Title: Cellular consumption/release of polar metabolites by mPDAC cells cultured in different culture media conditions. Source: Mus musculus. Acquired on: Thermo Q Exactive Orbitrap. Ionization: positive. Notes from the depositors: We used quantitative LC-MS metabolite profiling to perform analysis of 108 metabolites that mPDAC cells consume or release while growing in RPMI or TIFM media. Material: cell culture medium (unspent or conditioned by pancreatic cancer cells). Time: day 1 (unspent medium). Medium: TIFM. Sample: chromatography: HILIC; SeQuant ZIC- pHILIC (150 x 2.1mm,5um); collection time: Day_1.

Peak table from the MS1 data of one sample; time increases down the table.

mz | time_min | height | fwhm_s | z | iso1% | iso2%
277.200 | 5.98 | 2.6e5 | 30 | - | - | -
85.218 | 5.98 | 1.5e5 | 17 | - | - | -
88.810 | 5.98 | 1.1e5 | 17 | - | - | -
137.056 | 6.00 | 6.2e5 | 18 | - | - | -
159.515 | 6.00 | 5.3e5 | 20 | - | - | -
137.005 | 6.00 | 3.4e5 | 17 | - | - | -
350.420 | 6.00 | 2.0e5 | 7 | - | - | -
469.808 | 6.00 | 1.5e5 | 7 | - | - | -
85.223 | 6.00 | 1.4e5 | 11 | - | - | -
195.135 | 6.02 | 4.2e5 | 19 | - | - | -
201.160 | 6.02 | 2.2e5 | 21 | - | - | -
523.456 | 6.02 | 2.0e5 | 28 | - | - | -
173.137 | 6.02 | 1.8e5 | 44 | - | - | -
360.173 | 6.02 | 1.5e5 | 24 | - | - | -
142.273 | 6.04 | 3.2e5 | 5 | - | - | -
865.323 | 6.04 | 2.7e5 | 15 | - | - | -
345.131 | 6.04 | 1.9e5 | 12 | - | - | -
110.035 | 6.04 | 1.6e5 | 19 | - | - | -
82.647 | 6.04 | 1.5e5 | 20 | - | - | -
201.665 | 6.04 | 1.0e5 | 7 | - | - | -
168.139 | 6.06 | 2.0e5 | 36 | - | - | -
433.243 | 6.06 | 2.0e5 | 26 | - | - | -
120.102 | 6.08 | 5.8e5 | 89 | - | - | -
269.138 | 6.08 | 5.4e5 | 17 | - | - | -
268.126 | 6.08 | 3.3e5 | 6 | - | - | -
127.422 | 6.08 | 3.3e5 | 5 | - | - | -
355.165 | 6.08 | 2.8e5 | 8 | - | - | -
329.142 | 6.08 | 1.9e5 | 15 | - | - | -
470.441 | 6.08 | 1.7e5 | 14 | - | - | -
89.071 | 6.08 | 1.1e5 | 18 | - | - | -
132.093 | 6.10 | 5.6e5 | 18 | - | - | -
193.134 | 6.10 | 2.7e5 | 43 | - | - | -
218.123 | 6.10 | 2.5e5 | 15 | - | - | -
553.797 | 6.10 | 2.1e5 | 9 | - | - | -
159.574 | 6.10 | 2.0e5 | 11 | - | - | -
384.586 | 6.10 | 1.7e5 | 25 | - | - | -
424.013 | 6.10 | 1.6e5 | 7 | - | - | -
437.021 | 6.10 | 1.6e5 | 23 | - | - | -
541.362 | 6.10 | 1.3e5 | 11 | - | - | -
312.402 | 6.10 | 1.2e5 | 24 | - | - | -
90.458 | 6.10 | 1.1e5 | 11 | - | - | -
103.912 | 6.10 | 9.9e4 | 15 | - | - | -
70.925 | 6.10 | 8.3e4 | 11 | - | - | -
176.066 | 6.12 | 3.3e5 | 17 | - | - | -
192.066 | 6.12 | 3.2e5 | 15 | - | - | -
464.278 | 6.12 | 1.8e5 | 6 | - | - | -
143.082 | 6.12 | 1.7e5 | 21 | - | - | -
158.611 | 6.12 | 1.7e5 | 11 | - | - | -
522.381 | 6.12 | 1.4e5 | 11 | - | - | -
237.908 | 6.12 | 1.3e5 | 28 | - | - | -
279.160 | 6.12 | 1.2e5 | 11 | - | - | -
98.836 | 6.12 | 1.1e5 | 14 | - | - | -
210.088 | 6.12 | 1.1e5 | 11 | - | - | -
74.211 | 6.12 | 1.0e5 | 12 | - | - | -
70.637 | 6.12 | 1.0e5 | 9 | - | - | -
157.098 | 6.14 | 2.2e5 | 20 | - | - | -
75.032 | 6.14 | 1.5e5 | 11 | - | - | -
146.060 | 6.14 | 1.5e5 | 13 | - | - | -
342.203 | 6.14 | 1.5e5 | 9 | - | - | -
303.229 | 6.14 | 1.2e5 | 8 | - | - | -
169.843 | 6.14 | 1.1e5 | 15 | - | - | -
424.000 | 6.16 | 4.5e5 | 8 | - | - | -
152.074 | 6.16 | 2.2e5 | 14 | - | - | -
679.293 | 6.16 | 1.6e5 | 9 | - | - | -
440.386 | 6.16 | 1.5e5 | 19 | - | - | -
392.289 | 6.16 | 1.5e5 | 7 | - | - | -
168.070 | 6.16 | 1.1e5 | 8 | - | - | -
469.438 | 6.18 | 6.8e5 | 13 | - | - | -
152.048 | 6.18 | 4.2e5 | 104 | - | - | -
425.302 | 6.18 | 2.5e5 | 15 | - | - | -
220.118 | 6.18 | 2.4e5 | 8 | - | - | -
464.296 | 6.18 | 1.9e5 | 15 | - | - | -
213.094 | 6.18 | 1.8e5 | 18 | - | - | -
824.702 | 6.18 | 1.6e5 | 9 | - | - | -
172.097 | 6.18 | 1.6e5 | 15 | - | - | -
98.952 | 6.18 | 1.5e5 | 14 | - | - | -
115.998 | 6.18 | 1.2e5 | 21 | - | - | -
132.086 | 6.20 | 7.2e5 | 13 | - | - | -
132.113 | 6.20 | 7.1e5 | 7 | - | - | -
202.100 | 6.20 | 3.0e5 | 15 | - | - | -
178.123 | 6.20 | 2.2e5 | 34 | - | - | -
668.784 | 6.20 | 1.9e5 | 11 | - | - | -
148.061 | 6.20 | 1.7e5 | 11 | - | - | -
148.071 | 6.20 | 1.3e5 | 11 | - | - | -
212.140 | 6.22 | 3.0e5 | 32 | - | - | -
210.080 | 6.22 | 2.7e5 | 24 | - | - | -
226.181 | 6.22 | 1.4e5 | 11 | - | - | -
84.064 | 6.22 | 1.2e5 | 13 | - | - | -
383.218 | 6.22 | 9.7e4 | 5 | - | - | -
206.103 | 6.22 | 9.6e4 | 9 | - | - | -
164.092 | 6.24 | 1.8e5 | 22 | - | - | -
336.327 | 6.24 | 1.5e5 | 12 | - | - | -
109.124 | 6.24 | 1.4e5 | 9 | - | - | -
150.113 | 6.24 | 1.4e5 | 20 | - | - | -
237.137 | 6.26 | 3.9e5 | 19 | - | - | -
205.121 | 6.26 | 3.1e5 | 4 | - | - | -
169.134 | 6.26 | 2.7e5 | 30 | - | - | -
129.076 | 6.26 | 2.3e5 | 13 | - | - | -
155.107 | 6.28 | 1.2e5 | 5 | - | - | -
356.260 | 6.30 | 2.3e5 | 7 | - | - | -
102.091 | 6.30 | 1.6e5 | 8 | - | - | -
172.055 | 6.32 | 8.5e5 | 18 | - | - | -
138.043 | 6.32 | 6.1e5 | 5 | - | - | -
156.077 | 6.32 | 2.5e5 | 14 | - | - | -
191.104 | 6.34 | 2.0e5 | 12 | - | - | -
129.066 | 6.34 | 1.6e5 | 15 | - | - | -
224.125 | 6.36 | 1.9e5 | 8 | - | - | -
310.311 | 6.36 | 1.7e5 | 22 | - | - | -
119.329 | 6.36 | 1.1e5 | 12 | - | - | -
204.082 | 6.38 | 4.4e5 | 7 | - | - | -
90.092 | 6.38 | 1.5e5 | 9 | - | - | -
204.101 | 6.40 | 6.5e5 | 6 | - | - | -
204.142 | 6.40 | 6.3e5 | 13 | - | - | -
384.588 | 6.40 | 2.0e5 | 11 | - | - | -
97.534 | 6.40 | 1.5e5 | 14 | - | - | -
102.092 | 6.42 | 4.3e5 | 14 | - | - | -
213.154 | 6.42 | 2.1e5 | 13 | - | - | -
98.828 | 6.42 | 1.5e5 | 7 | - | - | -
144.102 | 6.44 | 8.3e5 | 17 | - | - | -
159.511 | 6.44 | 5.4e5 | 5 | - | - | -
135.067 | 6.44 | 5.2e5 | 13 | - | - | -
638.055 | 6.44 | 4.3e5 | 15 | - | - | -
130.087 | 6.44 | 2.1e5 | 7 | - | - | -
136.106 | 6.44 | 2.0e5 | 10 | - | - | -
360.178 | 6.44 | 2.0e5 | 14 | - | - | -
130.864 | 6.44 | 1.5e5 | 11 | - | - | -
73.611 | 6.44 | 1.4e5 | 12 | - | - | -
437.022 | 6.44 | 1.4e5 | 15 | - | - | -
80.151 | 6.44 | 1.4e5 | 10 | - | - | -
88.777 | 6.44 | 9.2e4 | 20 | - | - | -
127.073 | 6.46 | 7.4e5 | 12 | - | - | -
100.112 | 6.46 | 4.9e5 | 18 | - | - | -
145.050 | 6.46 | 4.4e5 | 14 | - | - | -
105.074 | 6.46 | 4.3e5 | 21 | - | - | -
123.056 | 6.46 | 2.5e5 | 20 | - | - | -
250.890 | 6.46 | 2.3e5 | 12 | - | - | -
679.294 | 6.46 | 2.1e5 | 7 | - | - | -
384.581 | 6.46 | 1.8e5 | 5 | - | - | -
113.241 | 6.46 | 1.3e5 | 8 | - | - | -
204.108 | 6.48 | 9.1e5 | 13 | - | - | -
204.105 | 6.48 | 5.6e5 | 15 | - | - | -
341.024 | 6.48 | 2.2e5 | 15 | - | - | -
211.765 | 6.48 | 2.0e5 | 15 | - | - | -
98.830 | 6.48 | 2.0e5 | 8 | - | - | -
72.699 | 6.48 | 2.0e5 | 6 | - | - | -
141.114 | 6.50 | 9.0e5 | 137 | - | - | -
159.517 | 6.50 | 5.6e5 | 5 | - | - | -
166.090 | 6.50 | 3.1e5 | 14 | - | - | -
158.154 | 6.50 | 3.1e5 | 11 | - | - | -
86.060 | 6.50 | 2.8e5 | 18 | - | - | -
340.843 | 6.50 | 2.4e5 | 10 | - | - | -
668.716 | 6.50 | 2.3e5 | 13 | - | - | -
199.181 | 6.50 | 2.2e5 | 33 | - | - | -
106.000 | 6.50 | 2.0e5 | 17 | - | - | -
232.140 | 6.50 | 1.8e5 | 6 | - | - | -
678.291 | 6.52 | 4.4e5 | 42 | 2 | 125 | -
115.994 | 6.52 | 2.2e5 | 10 | - | - | -
74.225 | 6.52 | 1.8e5 | 12 | - | - | -
85.212 | 6.52 | 1.8e5 | 17 | - | - | -
148.097 | 6.54 | 3.2e5 | 12 | - | - | -
341.029 | 6.54 | 3.1e5 | 8 | - | - | -
340.660 | 6.54 | 2.8e5 | 13 | - | - | -
149.337 | 6.54 | 2.1e5 | 17 | - | - | -
132.086 | 6.56 | 6.2e5 | 7 | - | - | -
553.808 | 6.56 | 5.1e5 | 7 | - | - | -
271.362 | 6.56 | 3.3e5 | 15 | - | - | -
341.049 | 6.56 | 3.1e5 | 17 | - | - | -
85.027 | 6.56 | 2.5e5 | 19 | - | - | -
132.118 | 6.58 | 5.3e5 | 10 | - | - | -
134.109 | 6.58 | 4.6e5 | 13 | - | - | -
188.445 | 6.58 | 4.5e5 | 21 | - | - | -
106.087 | 6.58 | 3.7e5 | 13 | - | - | -
102.889 | 6.58 | 3.0e5 | 15 | - | - | -
93.019 | 6.58 | 2.3e5 | 12 | - | - | -
136.105 | 6.60 | 3.2e5 | 15 | - | - | -
155.740 | 6.60 | 2.9e5 | 8 | - | - | -
96.145 | 6.60 | 2.8e5 | 11 | - | - | -
638.083 | 6.62 | 7.7e5 | 8 | - | - | -
321.203 | 6.62 | 7.2e5 | 17 | - | - | -
469.809 | 6.62 | 4.5e5 | 20 | - | - | -
216.327 | 6.62 | 4.0e5 | 24 | - | - | -
159.459 | 6.62 | 3.9e5 | 17 | - | - | -
97.533 | 6.62 | 3.9e5 | 15 | - | - | -
224.283 | 6.62 | 3.7e5 | 6 | - | - | -
424.040 | 6.64 | 8.5e5 | 8 | - | - | -
113.071 | 6.64 | 5.8e5 | 27 | - | - | -
256.783 | 6.64 | 5.1e5 | 17 | - | - | -
350.420 | 6.64 | 5.1e5 | 19 | - | - | -
506.434 | 6.64 | 5.0e5 | 14 | - | - | -
92.482 | 6.64 | 4.2e5 | 17 | - | - | -
211.764 | 6.64 | 4.1e5 | 13 | - | - | -
197.556 | 6.64 | 4.1e5 | 17 | - | - | -
184.731 | 6.64 | 4.1e5 | 19 | - | - | -
271.384 | 6.64 | 4.0e5 | 8 | - | - | -
165.626 | 6.64 | 3.9e5 | 17 | - | - | -
88.810 | 6.64 | 3.8e5 | 20 | - | - | -
188.458 | 6.64 | 3.6e5 | 6 | - | - | -
74.852 | 6.64 | 3.4e5 | 20 | - | - | -
158.611 | 6.64 | 3.3e5 | 18 | - | - | -
261.122 | 6.64 | 3.3e5 | 24 | - | - | -
106.000 | 6.64 | 3.1e5 | 13 | - | - | -
74.228 | 6.64 | 2.8e5 | 15 | - | - | -
70.637 | 6.64 | 2.5e5 | 13 | - | - | -
138.043 | 6.66 | 8.0e5 | 15 | - | - | -
336.085 | 6.66 | 7.4e5 | 15 | - | - | -
159.575 | 6.66 | 6.0e5 | 17 | - | - | -
152.946 | 6.66 | 5.0e5 | 12 | - | - | -
119.329 | 6.66 | 4.6e5 | 17 | - | - | -
294.449 | 6.66 | 4.5e5 | 14 | - | - | -
264.964 | 6.66 | 4.4e5 | 14 | - | - | -
662.496 | 6.66 | 4.3e5 | 13 | - | - | -
98.002 | 6.66 | 4.1e5 | 13 | - | - | -
523.469 | 6.66 | 4.1e5 | 31 | - | - | -
288.193 | 6.66 | 4.0e5 | 14 | - | - | -
146.713 | 6.66 | 3.9e5 | 18 | - | - | -
221.040 | 6.66 | 3.8e5 | 18 | - | - | -
192.273 | 6.66 | 3.8e5 | 17 | - | - | -
245.196 | 6.66 | 3.8e5 | 14 | - | - | -
79.115 | 6.66 | 3.7e5 | 18 | - | - | -
128.710 | 6.66 | 3.7e5 | 14 | - | - | -
103.912 | 6.66 | 3.5e5 | 14 | - | - | -
74.219 | 6.66 | 3.4e5 | 11 | - | - | -
108.151 | 6.66 | 3.4e5 | 20 | - | - | -
81.562 | 6.66 | 3.1e5 | 21 | - | - | -
115.989 | 6.66 | 3.1e5 | 21 | - | - | -
80.151 | 6.66 | 3.1e5 | 11 | - | - | -
98.826 | 6.66 | 3.0e5 | 17 | - | - | -
98.823 | 6.66 | 3.0e5 | 13 | - | - | -
179.951 | 6.66 | 2.9e5 | 11 | - | - | -
94.785 | 6.66 | 2.9e5 | 18 | - | - | -
227.563 | 6.66 | 2.8e5 | 18 | - | - | -
72.399 | 6.66 | 2.7e5 | 17 | - | - | -
74.222 | 6.66 | 2.6e5 | 18 | - | - | -
78.099 | 6.66 | 2.5e5 | 11 | - | - | -
335.042 | 6.68 | 7.5e5 | 8 | - | - | -
142.038 | 6.68 | 6.7e5 | 18 | - | - | -
237.197 | 6.68 | 5.6e5 | 45 | - | - | -
232.649 | 6.68 | 4.6e5 | 8 | - | - | -
301.950 | 6.68 | 3.9e5 | 15 | - | - | -
168.776 | 6.68 | 3.9e5 | 18 | - | - | -
296.062 | 6.68 | 3.9e5 | 12 | - | - | -
144.157 | 6.68 | 3.8e5 | 8 | - | - | -
82.647 | 6.68 | 3.7e5 | 7 | - | - | -
85.218 | 6.68 | 3.5e5 | 13 | - | - | -
469.817 | 6.68 | 3.5e5 | 11 | - | - | -
162.562 | 6.68 | 3.3e5 | 20 | - | - | -
104.427 | 6.68 | 3.3e5 | 18 | - | - | -
173.116 | 6.68 | 3.2e5 | 12 | - | - | -
89.217 | 6.68 | 3.2e5 | 12 | - | - | -
75.486 | 6.68 | 3.0e5 | 23 | - | - | -
485.011 | 6.68 | 2.7e5 | 12 | - | - | -
85.209 | 6.68 | 2.4e5 | 20 | - | - | -
82.284 | 6.68 | 2.0e5 | 23 | - | - | -
159.456 | 6.69 | 6.5e5 | 11 | - | - | -
865.313 | 6.69 | 6.5e5 | 20 | - | - | -
376.140 | 6.69 | 6.0e5 | 11 | - | - | -
294.444 | 6.69 | 6.0e5 | 13 | - | - | -
523.457 | 6.69 | 5.8e5 | 15 | - | - | -
373.062 | 6.69 | 5.1e5 | 20 | - | - | -
95.061 | 6.69 | 4.3e5 | 17 | - | - | -
85.215 | 6.69 | 4.1e5 | 8 | - | - | -
411.563 | 6.69 | 4.0e5 | 19 | - | - | -
437.021 | 6.69 | 4.0e5 | 15 | - | - | -
320.606 | 6.69 | 4.0e5 | 17 | - | - | -
71.804 | 6.69 | 3.7e5 | 7 | - | - | -
188.461 | 6.69 | 3.7e5 | 5 | - | - | -
205.905 | 6.69 | 3.7e5 | 15 | - | - | -
99.431 | 6.69 | 3.3e5 | 24 | - | - | -
81.207 | 6.69 | 3.2e5 | 19 | - | - | -
74.215 | 6.69 | 2.8e5 | 19 | - | - | -
74.540 | 6.69 | 2.8e5 | 19 | - | - | -
72.699 | 6.69 | 2.6e5 | 12 | - | - | -
638.061 | 6.71 | 8.7e5 | 8 | - | - | -
662.518 | 6.71 | 6.9e5 | 7 | - | - | -
270.086 | 6.71 | 5.2e5 | 15 | - | - | -
272.080 | 6.71 | 5.2e5 | 12 | - | - | -
424.008 | 6.71 | 4.9e5 | 9 | - | - | -
250.890 | 6.71 | 4.7e5 | 14 | - | - | -
586.855 | 6.71 | 4.4e5 | 7 | - | - | -
261.050 | 6.71 | 4.2e5 | 12 | - | - | -
109.809 | 6.71 | 3.9e5 | 15 | - | - | -
237.908 | 6.71 | 3.7e5 | 19 | - | - | -
86.032 | 6.71 | 3.5e5 | 13 | - | - | -
271.364 | 6.71 | 3.4e5 | 15 | - | - | -
395.816 | 6.71 | 3.4e5 | 15 | - | - | -
287.220 | 6.71 | 3.3e5 | 19 | - | - | -
176.484 | 6.71 | 3.2e5 | 18 | - | - | -
87.603 | 6.71 | 3.2e5 | 19 | - | - | -
312.404 | 6.71 | 3.0e5 | 21 | - | - | -
98.794 | 6.71 | 3.0e5 | 18 | - | - | -
85.201 | 6.71 | 2.9e5 | 15 | - | - | -
257.149 | 6.71 | 2.7e5 | 15 | - | - | -
85.205 | 6.71 | 2.6e5 | 32 | - | - | -
118.109 | 6.73 | 3.7e5 | 11 | - | - | -
151.057 | 6.77 | 5.8e5 | 10 | - | - | -
159.090 | 6.77 | 3.2e5 | 7 | - | - | -
341.047 | 6.77 | 3.0e5 | 10 | - | - | -
133.073 | 6.79 | 5.1e5 | 23 | - | - | -
240.143 | 6.79 | 3.8e5 | 143 | - | - | -
86.060 | 6.79 | 3.2e5 | 13 | - | - | -
150.052 | 6.81 | 9.2e5 | 10 | - | - | -
150.064 | 6.81 | 7.5e5 | 17 | - | - | -
422.128 | 6.81 | 4.4e5 | 10 | - | - | -
335.020 | 6.81 | 3.3e5 | 8 | - | - | -
230.140 | 6.81 | 1.9e5 | 53 | - | - | -
206.095 | 6.81 | 1.8e5 | 21 | - | - | -
86.420 | 6.81 | 1.6e5 | 8 | - | - | -
89.071 | 6.81 | 1.4e5 | 12 | - | - | -
118.073 | 6.83 | 6.7e5 | 8 | - | - | -
127.087 | 6.83 | 3.0e5 | 29 | - | - | -
123.056 | 6.83 | 2.2e5 | 8 | - | - | -
98.829 | 6.83 | 1.5e5 | 6 | - | - | -
678.793 | 6.85 | 5.1e5 | 13 | - | - | -
153.058 | 6.85 | 3.7e5 | 14 | - | - | -
150.076 | 6.85 | 3.4e5 | 7 | - | - | -
388.191 | 6.85 | 3.2e5 | 10 | - | - | -
315.159 | 6.85 | 2.5e5 | 10 | - | - | -
178.073 | 6.85 | 2.3e5 | 12 | - | - | -
239.107 | 6.85 | 2.3e5 | 19 | - | - | -
384.323 | 6.85 | 1.8e5 | 5 | - | - | -
112.087 | 6.85 | 1.5e5 | 11 | - | - | -
679.294 | 6.85 | 1.3e5 | 10 | - | - | -
190.078 | 6.85 | 9.8e4 | 18 | - | - | -
95.342 | 6.87 | 2.4e5 | 7 | - | - | -
194.023 | 6.87 | 2.3e5 | 12 | - | - | -
168.139 | 6.87 | 2.0e5 | 95 | - | - | -
195.122 | 6.87 | 1.9e5 | 6 | - | - | -
131.163 | 6.87 | 1.9e5 | 19 | - | - | -
464.039 | 6.87 | 1.2e5 | 7 | - | - | -
487.394 | 6.87 | 1.1e5 | 11 | - | - | -
216.135 | 6.89 | 2.7e5 | 20 | - | - | -
206.115 | 6.89 | 2.5e5 | 19 | - | - | -
160.076 | 6.89 | 1.1e5 | 8 | - | - | -
71.510 | 6.89 | 6.2e4 | 7 | - | - | -
191.085 | 6.91 | 3.7e5 | 20 | - | - | -
130.066 | 6.91 | 2.3e5 | 11 | - | - | -
199.181 | 6.91 | 2.2e5 | 82 | - | - | -
199.108 | 6.91 | 2.0e5 | 21 | - | - | -
197.019 | 6.91 | 1.8e5 | 11 | - | - | -
157.071 | 6.91 | 1.6e5 | 11 | - | - | -
190.144 | 6.91 | 1.5e5 | 11 | - | - | -
168.124 | 6.91 | 1.3e5 | 16 | - | - | -
667.787 | 6.91 | 1.2e5 | 7 | - | - | -
506.439 | 6.91 | 1.1e5 | 12 | - | - | -
188.129 | 6.91 | 1.0e5 | 13 | - | - | -
172.117 | 6.93 | 6.7e5 | 217 | - | - | -
132.081 | 6.93 | 3.0e5 | 18 | - | - | -
249.062 | 6.93 | 2.5e5 | 16 | - | - | -
173.137 | 6.93 | 1.7e5 | 23 | - | - | -
74.024 | 6.93 | 1.6e5 | 11 | - | - | -
443.230 | 6.93 | 1.3e5 | 13 | - | - | -
189.069 | 6.93 | 1.1e5 | 8 | - | - | -
91.113 | 6.93 | 1.0e5 | 11 | - | - | -
367.237 | 6.93 | 8.1e4 | 12 | - | - | -
85.249 | 6.93 | 6.7e4 | 6 | - | - | -
171.150 | 6.95 | 5.6e5 | 163 | - | - | -
339.346 | 6.95 | 4.9e5 | 74 | - | - | -
170.061 | 6.95 | 2.9e5 | 18 | - | - | -
415.212 | 6.95 | 2.7e5 | 93 | - | - | -
409.188 | 6.95 | 2.2e5 | 11 | - | - | -
246.125 | 6.95 | 2.1e5 | 13 | - | - | -
244.191 | 6.95 | 1.7e5 | 54 | - | - | -
143.073 | 6.95 | 1.3e5 | 13 | - | - | -
210.113 | 6.95 | 1.3e5 | 7 | - | - | -
336.327 | 6.95 | 1.3e5 | 29 | - | - | -
170.118 | 6.95 | 8.5e4 | 24 | - | - | -
113.241 | 6.95 | 7.0e4 | 7 | - | - | -
146.060 | 6.97 | 7.5e5 | 17 | 1 | 15 | -
144.081 | 6.97 | 4.9e5 | 18 | - | - | -
90.092 | 6.97 | 4.7e5 | 17 | - | - | -
150.042 | 6.97 | 3.1e5 | 6 | - | - | -
482.407 | 6.97 | 1.4e5 | 11 | - | - | -
138.061 | 6.97 | 8.8e4 | 12 | - | - | -
167.066 | 6.97 | 8.2e4 | 10 | - | - | -
260.844 | 6.97 | 6.9e4 | 8 | - | - | -
150.077 | 6.99 | 3.4e5 | 11 | - | - | -
150.113 | 6.99 | 1.6e5 | 25 | - | - | -
310.311 | 6.99 | 1.6e5 | 52 | - | - | -
149.024 | 6.99 | 9.0e4 | 17 | - | - | -
159.092 | 7.01 | 7.1e5 | 17 | - | - | -
118.083 | 7.01 | 4.5e5 | 8 | - | - | -
205.088 | 7.01 | 1.4e5 | 12 | - | - | -
279.160 | 7.01 | 8.2e4 | 60 | - | - | -
316.191 | 7.01 | 7.2e4 | 10 | - | - | -
118.121 | 7.01 | 6.0e4 | 12 | - | - | -
283.166 | 7.01 | 5.8e4 | 34 | - | - | -
438.380 | 7.03 | 1.0e5 | 16 | - | - | -
171.138 | 7.03 | 6.7e4 | 55 | - | - | -
141.066 | 7.03 | 6.5e4 | 38 | - | - | -
197.556 | 7.03 | 5.8e4 | 22 | - | - | -
306.182 | 7.05 | 1.3e5 | 31 | - | - | -
138.056 | 7.05 | 1.2e5 | 19 | - | - | -
159.452 | 7.05 | 8.6e4 | 23 | - | - | -
151.097 | 7.05 | 7.9e4 | 18 | - | - | -
144.157 | 7.05 | 6.8e4 | 13 | - | - | -
192.139 | 7.05 | 5.4e4 | 25 | - | - | -
118.123 | 7.07 | 2.3e5 | 17 | - | - | -
155.155 | 7.07 | 2.2e5 | 18 | - | - | -
207.105 | 7.07 | 1.6e5 | 18 | - | - | -
166.054 | 7.07 | 1.5e5 | 40 | - | - | -
